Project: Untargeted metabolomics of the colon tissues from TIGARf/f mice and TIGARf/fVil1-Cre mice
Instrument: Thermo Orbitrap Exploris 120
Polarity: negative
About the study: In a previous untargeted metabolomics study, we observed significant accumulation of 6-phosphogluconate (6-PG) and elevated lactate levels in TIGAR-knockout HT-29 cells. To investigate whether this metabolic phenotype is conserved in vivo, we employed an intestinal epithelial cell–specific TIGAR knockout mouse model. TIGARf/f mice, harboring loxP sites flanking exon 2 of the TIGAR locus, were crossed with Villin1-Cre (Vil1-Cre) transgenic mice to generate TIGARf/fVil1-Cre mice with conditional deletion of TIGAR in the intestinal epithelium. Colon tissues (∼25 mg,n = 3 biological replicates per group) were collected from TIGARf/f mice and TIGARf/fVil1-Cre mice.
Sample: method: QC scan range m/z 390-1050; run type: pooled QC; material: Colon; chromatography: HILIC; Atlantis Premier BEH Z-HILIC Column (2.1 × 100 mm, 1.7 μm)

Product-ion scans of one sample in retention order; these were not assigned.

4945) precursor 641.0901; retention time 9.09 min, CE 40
52.9312; 2% / 61.9885; 9% / 125.9259; 3% / 146.9664; 7% / 201.0721; 26% / 202.0788; 88% / 203.0873; 100% / 377.0466; 3%

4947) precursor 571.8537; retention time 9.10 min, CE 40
61.9886; 11% / 93.9154; 3% / 146.9659; 8% / 186.0628; 3% / 201.0719; 39% / 202.0788; 93% / 203.0873; 100%

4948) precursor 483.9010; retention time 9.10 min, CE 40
61.9885; 8% / 61.9957; 3% / 146.9659; 7% / 201.0717; 39% / 202.0788; 91% / 203.0872; 100%

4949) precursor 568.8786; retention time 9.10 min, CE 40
56.9762; 3% / 61.9883; 3% / 146.9666; 5% / 201.0715; 36% / 202.0788; 89% / 203.0870; 100% / 219.0766; 2%

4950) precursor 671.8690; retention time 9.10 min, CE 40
61.9885; 4% / 74.9653; 2% / 146.9663; 5% / 201.0719; 27% / 202.0788; 91% / 202.9768; 3% / 203.0507; 3% / 203.0871; 100%

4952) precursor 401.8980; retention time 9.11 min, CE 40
61.9884; 23% / 89.0317; 3% / 146.9658; 16% / 201.0720; 35% / 202.0788; 93% / 202.9789; 4% / 203.0873; 100% / 354.6528; 3% / 379.3788; 3%

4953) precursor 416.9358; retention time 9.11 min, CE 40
61.9884; 12% / 146.9660; 10% / 201.0717; 34% / 202.0788; 92% / 202.9769; 4% / 203.0520; 3% / 203.0869; 100%

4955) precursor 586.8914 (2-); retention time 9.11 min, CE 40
61.9885; 8% / 68.1085; 3% / 146.9666; 10% / 201.0718; 30% / 202.0788; 91% / 202.9766; 5% / 203.0869; 100% / 343.1846; 3% / 516.7373; 3%

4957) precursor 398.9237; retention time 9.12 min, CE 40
61.9884; 12% / 146.9669; 4% / 201.0717; 38% / 202.0788; 94% / 203.0871; 100% / 250.7993; 3%

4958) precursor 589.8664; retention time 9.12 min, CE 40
61.9885; 6% / 146.9665; 6% / 201.0716; 34% / 202.0788; 86% / 203.0872; 100%

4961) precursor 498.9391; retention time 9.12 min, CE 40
61.9885; 10% / 146.9663; 7% / 201.0713; 33% / 202.0788; 98% / 202.9780; 4% / 203.0519; 3% / 203.0871; 100% / 219.0789; 3% / 307.1622; 3%

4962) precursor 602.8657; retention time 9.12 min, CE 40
61.9884; 10% / 78.0879; 3% / 82.9158; 3% / 146.9660; 8% / 201.0714; 30% / 202.0788; 100% / 203.0870; 96% / 219.0810; 3% / 314.2129; 3%

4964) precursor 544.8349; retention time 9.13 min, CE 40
61.9886; 9% / 146.9663; 8% / 201.0717; 28% / 202.0788; 88% / 202.1027; 4% / 203.0868; 100%

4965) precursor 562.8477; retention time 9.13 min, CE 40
61.9885; 8% / 96.0369; 2% / 146.9665; 4% / 199.1091; 3% / 201.0712; 28% / 202.0788; 100% / 202.9767; 3% / 203.0871; 96% / 501.0814; 3%

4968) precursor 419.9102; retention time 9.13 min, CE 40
52.9881; 3% / 61.9887; 9% / 110.9765; 3% / 146.9662; 9% / 201.0715; 34% / 202.0788; 97% / 203.0869; 100% / 258.3183; 3% / 283.8764; 3%

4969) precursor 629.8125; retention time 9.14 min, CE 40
61.9884; 9% / 85.9590; 3% / 89.9220; 3% / 104.8991; 3% / 146.9659; 9% / 201.0719; 34% / 202.0788; 100% / 203.0871; 92% / 442.8017; 3%

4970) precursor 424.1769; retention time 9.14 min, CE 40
71.9726; 3% / 173.1801; 2% / 183.0131; 3% / 201.0715; 32% / 202.0788; 94% / 202.7961; 3% / 203.0514; 4% / 203.0871; 100% / 339.2014; 8%

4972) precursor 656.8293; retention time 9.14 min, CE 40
61.9886; 8% / 84.0550; 3% / 146.9663; 8% / 201.0714; 32% / 202.0788; 100% / 203.0523; 3% / 203.0873; 97% / 443.9204; 3%

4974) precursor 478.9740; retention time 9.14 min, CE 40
201.0715; 34% / 202.0538; 2% / 202.0788; 100% / 203.0518; 4% / 203.0872; 98% / 242.9852; 4%

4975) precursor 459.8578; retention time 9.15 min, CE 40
61.9885; 11% / 101.8972; 3% / 146.9659; 12% / 201.0717; 30% / 202.0788; 100% / 203.0508; 4% / 203.0870; 91% / 244.1790; 3% / 245.2386; 3% / 305.3295; 2%

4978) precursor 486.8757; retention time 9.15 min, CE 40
61.9885; 10% / 146.9656; 9% / 190.0530; 2% / 197.1856; 2% / 201.0716; 37% / 202.0788; 97% / 202.9779; 3% / 203.0869; 100%

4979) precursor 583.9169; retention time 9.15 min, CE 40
61.9886; 6% / 146.9664; 3% / 201.0259; 2% / 201.0719; 30% / 202.0788; 90% / 202.9784; 4% / 203.0522; 2% / 203.0871; 100%

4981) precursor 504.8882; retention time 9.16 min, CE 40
61.9885; 8% / 146.9662; 6% / 201.0716; 36% / 202.0788; 97% / 203.0871; 100%

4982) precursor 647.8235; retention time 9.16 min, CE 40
61.9886; 5% / 146.9664; 6% / 201.0716; 38% / 202.0788; 93% / 202.9779; 4% / 203.0873; 100%

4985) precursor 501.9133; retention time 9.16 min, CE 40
61.9885; 7% / 146.9665; 5% / 201.0718; 31% / 202.0788; 87% / 202.9776; 2% / 203.0872; 100% / 219.0815; 2%

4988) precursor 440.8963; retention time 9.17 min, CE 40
61.9885; 3% / 201.0718; 29% / 202.0788; 87% / 202.1029; 4% / 203.0870; 100% / 219.0819; 2%

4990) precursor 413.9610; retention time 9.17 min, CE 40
61.9883; 10% / 201.0719; 32% / 202.0788; 100% / 203.0872; 99% / 219.0811; 2% / 249.9579; 3%

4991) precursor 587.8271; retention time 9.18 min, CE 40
61.9887; 4% / 146.9655; 4% / 196.9431; 2% / 201.0714; 33% / 202.0788; 91% / 202.9776; 3% / 203.0870; 100% / 219.0824; 3%

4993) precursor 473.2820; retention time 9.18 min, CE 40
61.9886; 5% / 97.9020; 2% / 201.0721; 32% / 202.0788; 99% / 202.9770; 4% / 203.0871; 100% / 473.2831; 7%

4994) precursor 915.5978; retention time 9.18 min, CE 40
61.9886; 5% / 146.9667; 4% / 201.0715; 30% / 202.0788; 100% / 202.9772; 3% / 203.0871; 96% / 219.0821; 2%

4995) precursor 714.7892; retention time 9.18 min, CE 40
61.9886; 5% / 146.9662; 5% / 201.0716; 35% / 202.0788; 91% / 202.9767; 2% / 203.0874; 100% / 219.0820; 3% / 252.9205; 2%

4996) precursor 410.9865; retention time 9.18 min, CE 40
59.0139; 4% / 201.0715; 38% / 202.0788; 93% / 203.0535; 3% / 203.0872; 100% / 219.0816; 3% / 246.9813; 4% / 279.1644; 2%

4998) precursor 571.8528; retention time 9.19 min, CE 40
61.9886; 6% / 146.9663; 8% / 201.0716; 35% / 202.0788; 98% / 203.0871; 100%

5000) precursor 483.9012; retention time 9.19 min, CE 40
54.0354; 3% / 61.9882; 5% / 146.9664; 6% / 201.0717; 33% / 202.0788; 97% / 202.9783; 3% / 203.0874; 100% / 215.0380; 2%

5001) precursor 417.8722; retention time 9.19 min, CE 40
58.9125; 2% / 61.9885; 7% / 146.9664; 3% / 201.0714; 27% / 202.0585; 3% / 202.0788; 88% / 203.0868; 100%

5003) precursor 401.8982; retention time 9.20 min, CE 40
61.9884; 28% / 146.0148; 3% / 146.9657; 15% / 201.0717; 32% / 202.0788; 100% / 203.0511; 4% / 203.0872; 99% / 277.9252; 3%

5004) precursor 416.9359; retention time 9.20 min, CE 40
61.9883; 15% / 146.9667; 8% / 201.0720; 22% / 202.0788; 93% / 202.1027; 6% / 203.0867; 100% / 216.1018; 3% / 219.0821; 3% / 240.7914; 3% / 325.9699; 3%

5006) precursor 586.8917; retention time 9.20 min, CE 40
61.9886; 8% / 115.1290; 3% / 146.9664; 11% / 201.0715; 33% / 202.0788; 100% / 203.0514; 3% / 203.0869; 97% / 203.8772; 3% / 226.8164; 3% / 243.9492; 3% / 346.7633; 3% / 459.7975; 3%

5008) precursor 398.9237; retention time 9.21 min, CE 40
50.0764; 3% / 61.9884; 10% / 146.9663; 7% / 201.0713; 30% / 202.0788; 98% / 203.0869; 100% / 228.8343; 3% / 303.1500; 2%

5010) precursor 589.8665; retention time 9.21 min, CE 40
61.9885; 9% / 67.0368; 3% / 146.9664; 6% / 169.8692; 3% / 201.0713; 34% / 202.0788; 100% / 203.0517; 3% / 203.0874; 88% / 230.0884; 3% / 284.7889; 3% / 323.0816; 3% / 368.9878; 3% / 438.0108; 3%

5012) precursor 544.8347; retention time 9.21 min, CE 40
61.9886; 10% / 87.0291; 3% / 127.8631; 2% / 146.9663; 8% / 201.0716; 29% / 202.0788; 82% / 203.0872; 100% / 405.9928; 2%

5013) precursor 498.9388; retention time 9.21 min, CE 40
58.0275; 2% / 61.9887; 11% / 62.9171; 2% / 81.9020; 3% / 102.0288; 3% / 146.9662; 5% / 201.0714; 34% / 202.0788; 97% / 203.0871; 100% / 228.9103; 2% / 230.1449; 2% / 238.9806; 2% / 288.1987; 3% / 471.4254; 3%

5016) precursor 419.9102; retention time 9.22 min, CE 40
61.9885; 13% / 146.9654; 4% / 201.0715; 32% / 202.0788; 100% / 202.9782; 4% / 203.0524; 4% / 203.0607; 4% / 203.0871; 100% / 310.2873; 3%

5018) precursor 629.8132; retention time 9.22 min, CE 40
61.9887; 8% / 146.9661; 10% / 201.0722; 29% / 202.0585; 3% / 202.0788; 100% / 202.9768; 3% / 203.0870; 96% / 206.9585; 3% / 241.9086; 3% / 349.2182; 3%

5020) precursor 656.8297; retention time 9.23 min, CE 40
61.9885; 8% / 146.9660; 7% / 201.0717; 30% / 202.0788; 90% / 202.1028; 5% / 203.0870; 100% / 273.7572; 3% / 518.8243; 3% / 600.3486; 3%

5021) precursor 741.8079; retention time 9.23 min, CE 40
61.9885; 4% / 75.9648; 2% / 99.9119; 3% / 146.9665; 6% / 201.0714; 31% / 202.0788; 94% / 203.0869; 100% / 303.8926; 3% / 352.7437; 3% / 364.3919; 3%

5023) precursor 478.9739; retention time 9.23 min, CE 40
61.9884; 4% / 201.0716; 34% / 202.0788; 100% / 202.9782; 4% / 203.0872; 95% / 242.9863; 5%

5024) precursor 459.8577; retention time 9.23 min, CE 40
61.9882; 14% / 69.9938; 3% / 146.9660; 12% / 201.0715; 33% / 202.0555; 6% / 202.0788; 100% / 203.0872; 91%

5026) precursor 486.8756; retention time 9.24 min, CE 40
61.9885; 12% / 146.9656; 17% / 201.0718; 32% / 202.0788; 99% / 202.1029; 6% / 203.0872; 100% / 214.8588; 3%

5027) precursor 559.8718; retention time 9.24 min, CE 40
61.9884; 8% / 106.9760; 3% / 146.9654; 5% / 201.0716; 38% / 202.0788; 97% / 202.9772; 3% / 203.0521; 4% / 203.0871; 100% / 263.0023; 3% / 292.9942; 3% / 481.8013; 3% / 500.9857; 3%

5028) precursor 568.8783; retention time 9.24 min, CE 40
61.9885; 5% / 66.0998; 3% / 76.0372; 2% / 146.9666; 5% / 201.0715; 31% / 202.0788; 95% / 203.0520; 4% / 203.0871; 100% / 302.8289; 3% / 346.2959; 3% / 376.4526; 3%
